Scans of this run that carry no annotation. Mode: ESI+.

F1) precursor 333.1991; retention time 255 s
111.0823   567, 137.0585   1000, 167.0691   867, 168.0719   933, 179.0343   467, 197.0557   500, 198.0521   467, 222.1214   567, 225.1501   700, 226.1044   650, 231.0602   450, 236.0483   550, 251.0938   550, 251.1674   867, 267.0925   467, 289.1383   467, 299.0785   483, 317.1809   467, 326.1779   617, 331.1190   500, 331.1267   767, 333.1943   617

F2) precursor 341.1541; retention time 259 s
95.0870   91, 141.0545   96, 141.0734   102, 163.0985   96, 177.0869   93, 192.1032   85, 209.1163   85, 234.1374   102, 234.1771   88, 247.1702   91, 249.0838   91, 271.1540   113, 272.0992   102, 273.0940   107, 297.0953   99, 304.1634   96, 307.2026   93, 323.0930   85, 323.2165   96, 325.2129   91, 339.1837   129, 341.1582   1000

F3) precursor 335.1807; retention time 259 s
113.0617   562, 125.0976   219, 135.1155   226, 137.0763   248, 149.0564   321, 150.0609   226, 165.1292   226, 167.0654   445, 167.0901   255, 183.0864   255, 259.1292   226, 265.1375   219, 292.1526   241, 307.1402   219, 308.1566   241, 316.1363   270, 317.2065   241, 326.1536   277, 333.1642   219, 333.2028   401, 333.6773   292, 335.1809   1000

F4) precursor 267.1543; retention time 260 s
92.9994   143, 109.0622   122, 111.0826   118, 137.0904   90, 170.0663   111, 176.1263   108, 185.1320   108, 188.1055   115, 192.1281   122, 200.0334   122, 212.1221   118, 214.1631   136, 222.1576   111, 223.1144   93, 223.1352   90, 229.1004   93, 248.1293   129, 249.0744   136, 249.1480   251, 259.1522   100, 261.0867   125, 267.1560   1000

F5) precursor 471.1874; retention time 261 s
159.1250   186, 165.1267   167, 227.0654   228, 227.1295   312, 239.0970   181, 245.0689   307, 245.1391   177, 263.0800   246, 276.1681   167, 283.0837   233, 286.1520   228, 296.0768   181, 301.0935   488, 319.1092   330, 349.1495   191, 384.1842   172, 435.2484   177, 435.2801   256, 455.2217   307, 468.2596   200, 469.2740   288, 471.1915   1000

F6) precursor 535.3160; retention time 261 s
143.1031   128, 165.0909   132, 174.1365   143, 181.0496   140, 181.0818   132, 213.1086   260, 221.0785   155, 231.1062   124, 250.1599   124, 262.1216   155, 265.1699   120, 271.1237   143, 294.1712   120, 351.1805   120, 419.2339   132, 464.1862   143, 517.3201   186, 519.3353   159, 532.2819   128, 533.2798   287, 533.4909   163, 535.3215   1000

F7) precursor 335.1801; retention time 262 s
97.0603   158, 101.9467   147, 105.0729   174, 115.0934   158, 127.0742   147, 129.0778   158, 131.0491   163, 137.0575   152, 143.1100   174, 147.0848   147, 165.0216   163, 171.0465   228, 202.0776   212, 211.0930   250, 250.1249   152, 260.1219   158, 295.0800   163, 314.1399   190, 318.1716   179, 319.1279   174, 333.2054   261, 335.1833   1000

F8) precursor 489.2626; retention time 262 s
94.0411   413, 107.1262   402, 111.0440   413, 119.0863   359, 159.1247   337, 164.1121   380, 167.1080   424, 189.1117   1000, 203.1008   348, 209.1178   630, 227.1311   1000, 245.1401   924, 251.1578   467, 267.1807   348, 283.1483   359, 301.1612   565, 331.2078   370, 471.2565   728, 472.2521   511, 485.2676   413, 487.1556   587, 487.2330   598

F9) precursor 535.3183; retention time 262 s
145.0990   129, 149.0622   141, 177.0543   137, 179.0746   195, 207.0965   137, 211.0905   129, 221.0604   145, 231.1150   133, 240.1077   149, 279.1576   220, 293.0822   158, 293.1683   170, 309.1697   162, 333.1642   174, 333.1969   199, 363.1934   141, 370.1949   170, 421.2159   141, 517.3186   199, 518.1923   162, 533.2825   685, 535.3218   1000

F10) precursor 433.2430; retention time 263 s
95.0500   474, 101.0999   330, 151.0602   320, 153.0222   350, 171.1019   423, 173.1024   309, 185.1182   320, 221.0782   320, 227.1293   464, 238.1215   320, 249.1495   536, 262.1494   320, 277.1383   371, 291.1558   361, 293.1368   309, 334.1791   330, 337.2010   392, 402.1055   330, 402.1334   350, 415.2346   1000, 425.2351   392, 431.2387   588

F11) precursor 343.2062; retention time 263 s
99.0460   181, 123.1119   200, 138.0993   225, 147.1187   206, 157.0890   181, 163.0779   356, 175.1416   175, 181.1539   188, 183.0647   175, 235.0920   200, 240.2343   194, 264.0746   262, 289.1103   194, 291.2196   194, 296.1552   194, 301.1385   181, 309.2007   206, 313.1052   262, 320.6703   213, 330.1142   225, 341.2753   244, 343.2100   1000

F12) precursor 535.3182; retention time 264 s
83.0738   109, 99.0441   98, 137.0586   158, 165.0728   117, 171.1117   204, 227.1330   106, 247.1168   155, 249.1464   147, 253.0816   98, 275.1263   161, 277.1548   101, 278.0872   106, 309.1612   106, 319.1066   101, 387.1874   95, 419.2407   134, 420.2426   131, 501.2739   95, 519.2491   95, 533.2729   311, 533.3074   477, 535.3246   1000

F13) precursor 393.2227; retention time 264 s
97.0643   270, 113.0982   278, 157.2015   261, 165.0295   235, 195.1181   261, 199.1276   304, 216.1290   270, 224.1121   244, 229.0522   313, 234.0735   252, 248.1701   261, 270.0861   244, 293.1781   261, 323.1611   270, 341.2464   356, 348.1344   261, 349.1942   244, 353.6666   261, 355.0950   278, 391.2061   496, 391.2325   383, 393.2211   1000

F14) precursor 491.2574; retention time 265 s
190.0882   137, 217.1461   144, 225.1428   133, 227.1289   248, 235.0343   137, 237.0536   130, 245.1385   167, 251.1279   148, 265.0824   133, 289.1511   130, 330.1761   130, 335.1848   267, 365.1321   126, 367.1975   126, 397.1179   133, 412.7217   130, 471.2322   200, 473.1839   148, 473.2455   189, 476.1559   156, 489.2481   241, 491.2630   1000

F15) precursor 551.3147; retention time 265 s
177.1241   185, 184.0729   218, 191.1016   120, 231.1335   193, 235.1365   146, 239.1016   149, 244.1302   142, 267.1555   131, 297.1023   211, 299.0621   131, 308.1497   131, 335.1815   229, 339.1673   182, 360.1678   127, 377.1903   127, 391.2070   131, 475.2591   142, 477.2501   120, 481.2931   120, 549.2965   844, 549.3625   189, 551.3136   1000

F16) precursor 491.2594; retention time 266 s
111.1204   235, 139.0819   207, 171.1145   240, 201.0911   212, 213.0455   190, 227.1284   592, 235.1137   313, 237.0966   235, 243.1542   279, 247.1547   201, 265.1235   190, 267.1597   262, 281.1380   201, 283.1557   385, 301.1653   190, 335.1830   503, 422.2350   207, 453.2552   218, 471.2525   218, 472.2669   246, 489.2383   447, 491.2616   1000

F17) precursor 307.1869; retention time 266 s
93.0686   738, 98.0617   809, 99.0422   667, 123.0392   714, 125.0598   667, 143.1079   738, 156.1148   690, 165.1242   762, 171.0859   833, 185.0535   976, 218.0921   786, 221.1111   1000, 227.0613   738, 231.0542   667, 231.1396   690, 235.1168   667, 260.0389   667, 291.2038   667, 293.0589   928, 297.1504   786, 300.1687   881, 307.1890   762

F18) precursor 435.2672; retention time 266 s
93.0724   138, 163.1113   143, 177.1348   152, 190.0882   143, 213.1124   189, 233.0783   194, 235.1443   207, 243.1667   147, 251.1234   198, 251.2479   184, 271.1509   143, 279.0906   175, 280.1372   152, 285.1391   143, 289.1379   194, 349.2240   157, 375.0970   180, 415.1245   184, 432.7468   143, 433.2218   327, 433.2562   682, 435.2702   1000

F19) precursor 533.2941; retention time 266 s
97.1036   538, 139.0725   513, 151.0727   487, 167.0998   474, 195.0987   461, 217.1491   474, 241.1307   513, 249.1458   1000, 251.1268   679, 261.1064   474, 276.1318   461, 310.0930   525, 316.1542   500, 321.1452   538, 321.9308   551, 323.1801   769, 345.1497   461, 401.2175   692, 419.2857   487, 497.3232   461, 499.6619   564, 531.3008   833

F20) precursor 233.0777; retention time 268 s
147.1166   124, 160.9896   81, 167.0750   156, 181.0499   113, 182.0964   183, 190.0884   177, 191.9049   134, 197.1264   97, 198.1567   124, 200.0760   194, 200.1098   156, 202.1093   161, 215.1000   102, 217.0789   97, 233.0793   1000

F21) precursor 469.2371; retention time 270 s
91.0547   129, 153.0940   153, 163.1140   121, 196.0402   129, 203.0191   125, 209.1496   125, 227.1115   129, 241.0474   125, 243.1261   121, 266.1101   125, 329.6557   141, 335.1162   129, 335.1891   214, 346.1534   133, 387.2001   133, 426.2264   125, 431.2778   161, 434.1196   153, 435.2863   157, 467.2256   528, 467.2641   439, 469.2420   1000

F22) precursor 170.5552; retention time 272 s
107.0727   346, 109.0601   346, 124.9895   250, 139.1123   260, 142.0591   202, 143.0023   298, 159.0490   1000, 161.0133   212, 168.0336   346, 168.0544   289

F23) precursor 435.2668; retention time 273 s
85.0658   146, 170.0971   68, 200.0781   58, 209.1159   90, 217.1075   68, 231.1299   58, 232.0573   58, 232.1180   96, 245.1264   78, 249.0613   58, 263.0786   64, 284.1065   60, 289.1842   72, 291.1549   76, 293.1353   70, 303.0489   60, 306.1283   70, 307.0384   64, 356.1645   60, 415.2523   66, 433.2522   96, 435.2704   1000

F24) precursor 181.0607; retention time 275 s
124.9841   312, 128.9875   312, 143.0007   234, 145.0177   547, 156.1347   469, 159.0672   375, 159.9752   375, 163.0222   375, 163.0527   719, 172.0559   656, 172.0849   266, 179.0215   266, 181.0620   1000

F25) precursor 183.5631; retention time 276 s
93.0725   427, 113.0624   315, 124.9904   843, 127.1173   303, 137.1372   371, 138.0553   281, 139.1103   281, 142.9987   337, 145.0131   292, 160.0057   315, 161.0124   281, 163.0123   416, 163.0327   281, 163.0520   472, 165.0886   348, 166.1009   348, 166.9927   292, 172.0569   663, 173.0584   483, 174.0501   405, 179.0255   1000, 181.0594   449

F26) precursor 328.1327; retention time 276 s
83.0504   98, 109.0666   98, 113.0602   1000, 113.0836   111, 119.0845   108, 160.0460   117, 161.0452   101, 171.1044   111, 181.1276   101, 189.0345   101, 191.0220   111, 194.0698   402, 195.1351   146, 199.0661   104, 207.0537   104, 211.1317   108, 225.0615   111, 242.1712   127, 267.1392   158, 276.0811   101, 287.1776   111, 318.6844   146

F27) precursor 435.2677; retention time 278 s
105.0956   51, 152.1124   49, 155.0766   56, 179.0785   51, 181.0766   49, 193.1178   56, 209.0834   51, 242.0811   59, 245.1362   92, 249.1438   75, 255.1278   49, 271.2265   56, 285.1796   49, 297.1712   54, 303.0880   52, 335.1767   49, 337.0754   52, 397.2546   75, 413.1592   64, 418.2687   72, 433.2543   119, 435.2715   1000

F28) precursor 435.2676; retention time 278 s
97.1056   55, 105.0710   42, 123.0437   52, 125.0938   59, 172.9770   41, 177.0632   41, 209.1326   38, 229.1499   53, 249.1429   41, 285.0281   41, 299.2620   48, 318.1910   56, 326.2186   41, 335.1816   48, 348.2089   43, 351.1359   40, 377.1943   38, 399.2507   84, 433.1838   51, 433.2096   66, 433.2546   109, 435.2718   1000

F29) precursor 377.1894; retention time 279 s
127.0565   188, 141.0262   182, 141.0948   195, 143.1055   188, 175.0957   195, 179.0699   214, 217.1990   188, 221.1260   195, 235.0832   227, 235.1779   188, 243.1263   188, 261.0965   240, 265.1052   221, 275.1400   182, 295.2414   182, 310.1142   247, 357.1169   227, 359.2140   201, 359.2589   214, 360.6708   312, 375.1742   201, 377.1949   1000

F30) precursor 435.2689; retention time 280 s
93.0820   53, 113.0560   50, 169.1276   58, 183.1136   53, 195.0361   50, 208.1386   58, 217.1463   52, 221.1320   50, 227.1284   80, 245.1396   67, 246.1461   139, 259.0925   50, 261.1481   56, 279.1549   85, 283.1586   50, 323.1757   52, 335.1874   80, 352.2265   52, 419.2899   56, 433.2501   144, 433.3162   50, 435.2705   1000

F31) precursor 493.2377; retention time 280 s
92.0589   80, 99.0833   110, 137.0982   153, 177.0977   80, 191.0505   95, 219.1022   85, 237.0415   110, 247.1471   83, 249.1092   206, 253.1472   115, 259.1278   110, 265.0988   138, 303.2440   85, 305.1372   118, 306.1327   98, 334.6678   85, 347.6629   93, 361.1287   85, 396.2218   88, 464.7617   85, 491.2649   256, 493.2413   1000

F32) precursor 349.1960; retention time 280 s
97.0664   259, 101.0641   268, 113.0587   312, 114.0598   214, 125.0911   223, 127.0745   223, 129.0713   268, 161.0603   214, 211.1315   232, 217.0700   286, 219.1405   259, 226.1171   286, 231.0580   357, 234.1590   295, 263.0988   241, 299.1450   357, 307.2278   259, 332.1624   232, 341.1988   250, 347.1879   1000, 347.2249   223, 349.1978   848

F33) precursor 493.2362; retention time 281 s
125.0931   171, 133.1067   125, 163.0958   108, 181.1150   118, 189.0953   125, 243.1787   115, 249.1114   315, 249.1481   131, 253.1355   111, 259.0471   115, 305.1349   138, 313.1264   118, 343.1373   118, 391.2263   118, 405.1262   118, 445.2763   131, 468.1888   128, 477.3207   167, 491.2555   210, 491.2990   325, 491.3539   154, 493.2421   1000

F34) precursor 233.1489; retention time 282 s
96.0018   56, 101.0619   56, 165.0753   47, 171.0961   73, 176.1208   78, 190.0056   30, 197.0420   47, 198.1618   52, 200.1054   73, 213.0888   88, 215.0877   50, 215.1791   43, 217.0904   45, 222.0980   69, 231.0515   45, 233.1503   1000

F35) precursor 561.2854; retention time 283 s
125.0959   267, 161.0953   233, 173.1321   223, 213.1128   693, 227.1250   1000, 265.1404   238, 279.1531   208, 286.1921   213, 323.1670   272, 349.1393   262, 357.2104   208, 371.3223   272, 373.1872   599, 397.2264   322, 401.2125   658, 525.2747   277, 543.2843   609, 543.3326   312, 545.3494   218, 558.3098   213, 559.2242   213, 559.3061   322

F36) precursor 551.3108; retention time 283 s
125.0596   308, 125.0997   282, 135.0367   299, 135.1200   308, 175.0916   282, 210.1282   419, 236.1803   368, 237.0779   282, 239.1171   308, 251.1194   684, 314.1033   291, 329.2067   342, 335.1819   393, 350.1838   316, 359.1892   316, 386.1653   410, 477.1858   316, 487.2614   333, 532.2970   325, 549.2673   803, 549.3044   1000, 549.3749   385

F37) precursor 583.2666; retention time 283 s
107.0850   202, 183.1051   185, 211.0904   185, 223.1340   180, 227.1290   180, 245.1378   180, 252.1036   180, 289.1476   180, 337.2003   326, 340.2387   225, 395.1627   230, 416.2079   185, 438.2319   202, 464.7135   208, 508.2491   191, 523.5692   185, 549.3374   247, 580.3633   185, 581.2952   281, 581.3120   275, 581.3656   275, 583.2684   1000

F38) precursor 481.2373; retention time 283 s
95.0811   149, 123.0446   312, 124.1172   154, 153.0887   149, 209.1190   208, 263.0853   190, 269.1710   371, 270.1741   267, 274.1494   149, 276.1115   167, 293.0959   154, 293.2084   181, 330.0744   149, 354.1757   154, 379.1998   149, 448.6992   158, 461.2794   172, 463.2538   217, 464.2672   163, 479.2678   149, 479.3316   181, 481.2418   1000

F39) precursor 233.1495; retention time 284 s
117.1363   209, 123.0766   215, 149.0088   251, 155.9952   166, 159.9700   172, 162.0573   215, 166.9948   135, 169.0547   209, 193.0565   141, 193.1423   264, 211.0761   166, 217.1106   117, 233.1494   1000

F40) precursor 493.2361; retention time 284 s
97.0564   52, 109.1037   47, 125.0953   47, 145.0999   58, 173.0946   49, 183.0297   47, 224.0850   55, 249.1150   64, 263.1373   49, 296.1210   52, 321.1719   51, 325.1148   46, 330.1505   57, 333.1655   89, 335.1483   46, 347.2057   57, 389.1885   47, 470.6741   86, 491.2125   49, 491.2612   90, 491.2956   47, 493.2390   1000

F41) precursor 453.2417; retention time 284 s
107.0953   85, 109.0642   73, 123.1120   80, 173.0920   92, 174.0628   68, 183.1132   66, 183.1375   73, 185.1020   66, 211.1166   76, 213.1092   66, 215.1024   87, 255.1515   76, 297.2393   68, 335.1264   92, 343.1284   87, 344.6795   80, 362.1960   71, 373.1513   68, 419.2581   73, 451.2595   167, 451.2896   165, 453.2461   1000

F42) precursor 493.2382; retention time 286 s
83.0811   99, 109.0600   121, 121.1006   112, 141.0970   106, 151.0725   99, 209.0759   102, 217.0813   127, 219.1413   137, 249.1416   161, 263.1984   102, 265.1145   106, 268.1615   106, 278.1438   124, 328.1433   124, 350.6802   124, 412.3006   112, 459.2689   140, 468.2233   112, 491.1811   109, 491.2621   283, 491.3018   199, 493.2418   1000

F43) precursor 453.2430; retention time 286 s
137.0902   244, 167.0308   260, 189.1145   291, 193.0842   252, 193.1174   378, 205.0782   268, 217.1194   268, 235.0432   283, 277.1781   244, 278.1205   276, 283.2292   244, 287.1430   315, 290.1543   291, 299.1293   299, 339.1339   315, 352.2258   291, 355.2072   244, 391.1672   260, 433.3347   291, 437.1861   252, 451.2679   638, 453.2462   1000

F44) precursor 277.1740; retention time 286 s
121.0984   165, 127.1147   188, 137.1322   153, 140.0722   205, 143.0529   295, 145.1029   176, 151.1116   153, 158.1290   148, 163.0780   159, 165.1291   153, 184.0171   199, 193.0925   170, 207.0994   182, 209.1190   170, 212.1103   165, 233.1601   182, 237.1024   170, 255.0306   153, 257.1371   153, 267.1353   227, 275.2485   159, 277.1755   1000

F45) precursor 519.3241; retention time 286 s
136.0801   164, 150.1072   102, 157.0890   102, 203.0612   127, 209.1306   108, 221.0753   124, 260.1541   121, 261.0865   111, 265.1048   164, 283.1078   121, 359.2156   102, 365.1888   121, 397.1690   115, 403.2078   105, 405.2184   102, 417.1673   146, 458.7313   118, 503.2896   133, 503.3344   158, 517.2656   118, 517.3101   217, 519.3263   1000

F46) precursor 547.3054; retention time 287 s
125.0985   262, 171.1061   480, 189.1114   425, 213.1142   299, 227.1266   633, 245.1387   226, 341.1931   457, 359.2063   946, 369.2260   484, 371.2453   235, 387.2023   529, 387.2376   348, 401.2203   294, 415.2343   389, 511.2964   375, 529.3005   1000, 530.3361   222, 545.2803   308, 545.3173   235, 545.3600   249, 545.3951   222, 547.2986   719

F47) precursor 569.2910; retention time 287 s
85.0660   87, 143.1087   85, 159.0747   80, 175.1214   82, 191.0999   87, 213.1158   87, 227.1261   122, 251.1223   147, 253.1485   105, 265.1168   78, 311.1038   85, 381.1881   109, 387.2310   80, 397.1020   80, 409.1837   82, 415.2255   102, 531.3955   85, 535.3251   122, 566.3746   98, 567.3051   287, 567.3376   225, 569.2928   1000

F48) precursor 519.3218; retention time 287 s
157.0942   111, 195.1092   111, 222.1458   135, 232.1306   145, 253.1453   111, 257.1555   111, 265.0980   182, 285.1692   128, 296.1008   115, 319.1497   148, 351.1655   115, 375.1818   172, 377.1903   118, 419.2263   135, 476.1733   155, 503.3303   168, 503.3812   172, 505.2954   158, 517.2450   195, 517.2770   215, 517.3132   266, 519.3260   1000

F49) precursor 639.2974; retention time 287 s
123.0789   115, 125.0932   140, 139.0748   146, 227.1188   121, 241.1337   108, 246.1226   131, 252.1387   108, 282.1238   137, 337.1056   118, 349.2016   124, 361.1928   108, 380.4461   115, 453.0553   118, 579.3625   115, 598.3330   143, 601.2675   124, 603.3770   140, 606.4481   115, 636.3407   140, 637.3437   185, 637.3936   137, 639.3030   1000

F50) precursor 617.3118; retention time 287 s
127.0520   591, 165.0934   697, 167.0698   712, 171.1029   788, 180.0649   621, 189.1098   697, 227.1267   970, 245.0926   575, 245.1413   682, 299.1620   606, 335.1851   712, 403.6929   697, 411.1948   909, 415.2341   666, 418.6537   682, 424.7060   606, 429.2223   909, 457.1507   560, 517.3129   818, 581.2998   1000, 582.2954   712, 615.3515   636

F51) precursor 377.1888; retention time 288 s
83.0812   694, 143.0650   612, 149.1330   592, 171.1197   592, 175.0733   632, 180.0969   653, 191.1439   612, 200.0926   632, 208.1154   1000, 219.1138   836, 220.1024   857, 221.0755   673, 228.1218   612, 235.1136   714, 251.1184   653, 267.1583   612, 285.1121   755, 341.2059   653, 343.1731   775, 354.6973   592, 357.1956   898, 375.0969   632

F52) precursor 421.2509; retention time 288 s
113.0580   99, 118.9778   90, 142.0568   99, 198.0863   111, 206.0921   105, 235.0678   108, 252.1292   96, 253.1326   96, 257.1023   118, 261.1125   96, 303.1570   121, 308.1532   93, 319.1888   96, 359.2538   111, 364.2801   105, 366.1411   102, 374.8423   158, 393.2184   105, 413.2113   96, 419.1929   93, 419.2398   248, 421.2538   1000

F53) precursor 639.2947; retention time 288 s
95.0831   134, 155.1111   217, 162.1031   137, 171.0676   124, 194.0967   137, 227.1292   254, 241.1460   131, 251.1232   165, 267.1512   144, 278.1108   124, 291.1539   175, 348.1566   131, 375.1663   179, 411.2301   144, 453.2502   137, 454.2641   137, 603.3889   148, 635.3464   131, 636.3821   151, 637.3504   131, 637.3865   302, 639.3018   1000

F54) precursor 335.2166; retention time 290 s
93.0761   75, 137.1299   85, 178.0793   70, 199.0487   80, 207.1453   75, 220.1111   70, 225.0788   75, 234.0519   70, 241.0499   80, 245.1360   80, 254.1251   92, 261.0414   70, 275.1296   70, 282.2105   82, 289.1206   77, 297.2366   70, 301.2077   82, 317.2141   126, 327.1504   77, 327.6548   87, 333.1953   128, 335.2196   1000

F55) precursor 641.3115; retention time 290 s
83.0520   122, 95.0519   173, 125.0931   146, 210.1542   142, 210.1888   146, 211.0877   122, 225.1146   177, 267.1044   122, 305.1399   157, 327.1396   130, 353.2282   122, 361.1243   130, 394.1964   122, 453.2030   177, 481.7995   126, 483.2607   126, 502.2509   130, 575.1801   126, 581.2757   130, 638.3606   260, 639.3223   252, 641.3138   1000

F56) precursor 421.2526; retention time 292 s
80.0238   103, 99.0439   118, 108.0970   103, 187.0630   114, 188.1268   118, 192.0889   129, 198.0689   118, 224.1352   107, 233.1505   118, 243.1395   132, 247.1101   103, 261.0924   110, 277.2141   110, 291.9544   147, 326.1743   110, 329.1387   107, 343.6629   129, 383.7188   177, 404.6967   132, 419.2379   162, 419.2765   162, 421.2552   1000

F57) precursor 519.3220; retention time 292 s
95.0828   132, 133.1029   139, 175.1519   128, 179.1409   117, 225.0903   121, 233.0851   142, 256.0967   121, 261.1485   125, 271.1056   142, 273.1441   128, 279.1638   121, 293.1738   125, 361.1538   132, 371.2104   121, 381.1212   167, 403.2117   121, 430.1807   125, 503.3255   185, 512.7703   160, 517.2732   221, 517.3153   246, 519.3259   1000

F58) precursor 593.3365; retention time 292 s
149.0960   412, 213.1104   641, 227.1259   1000, 227.1636   342, 245.1366   412, 325.1034   377, 351.2068   386, 387.1985   500, 397.2516   342, 401.2133   658, 407.2272   456, 409.1829   482, 415.2303   395, 422.2519   351, 423.1973   447, 479.2602   368, 539.2864   360, 540.3003   368, 557.2992   474, 590.3339   439, 591.3185   921, 591.3688   439

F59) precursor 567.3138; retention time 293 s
83.0538   169, 125.0974   130, 131.0846   153, 179.0675   142, 221.0218   149, 231.1223   138, 241.0404   126, 244.1110   134, 246.0783   142, 255.1215   126, 257.1305   134, 262.1685   134, 290.1642   134, 319.2416   134, 381.8450   157, 397.2361   199, 462.7961   138, 491.2563   176, 519.3077   142, 565.2903   215, 565.3541   318, 567.3094   1000

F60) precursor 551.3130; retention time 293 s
143.1024   236, 193.1283   224, 198.1364   217, 209.0814   236, 215.1021   242, 217.1427   373, 225.1324   211, 239.1211   236, 257.1465   217, 263.0754   217, 313.2107   217, 327.1572   211, 418.2577   224, 473.2479   255, 489.5981   261, 531.2842   255, 541.7505   236, 548.3359   354, 549.3062   391, 549.3546   317, 549.3610   1000, 551.3115   497

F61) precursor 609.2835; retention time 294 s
126.1040   72, 165.1366   68, 171.0985   104, 209.0726   150, 235.0643   67, 249.1085   63, 249.1424   70, 277.1357   77, 307.1955   68, 315.1416   67, 332.1651   61, 373.6512   72, 421.1859   77, 423.1965   126, 424.2136   61, 491.3005   61, 589.2764   61, 591.3361   63, 606.4047   77, 607.2820   104, 607.3307   119, 609.2883   1000

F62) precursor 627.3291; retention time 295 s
83.0501   313, 95.0868   280, 123.0456   297, 147.1161   305, 179.0372   288, 210.0876   356, 213.1119   356, 231.1270   313, 274.0668   322, 297.2425   331, 341.6689   288, 352.1732   288, 393.2493   288, 437.1708   424, 439.1450   297, 439.2285   449, 465.2371   322, 534.2031   331, 625.2581   415, 625.2916   322, 625.3312   466, 627.3263   1000

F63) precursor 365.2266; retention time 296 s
107.0519   204, 137.0875   167, 157.1013   145, 167.0666   199, 171.0746   194, 177.1661   156, 181.0787   172, 183.1723   145, 208.0891   145, 232.0542   199, 235.0978   161, 249.1367   161, 258.1405   161, 261.1054   151, 265.1304   151, 285.1147   167, 296.0829   172, 305.1429   151, 343.1685   156, 346.6859   199, 350.1690   177, 365.2272   1000

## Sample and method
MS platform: maXis
Run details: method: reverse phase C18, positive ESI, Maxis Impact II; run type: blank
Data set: Lululemon clothes study
Accession: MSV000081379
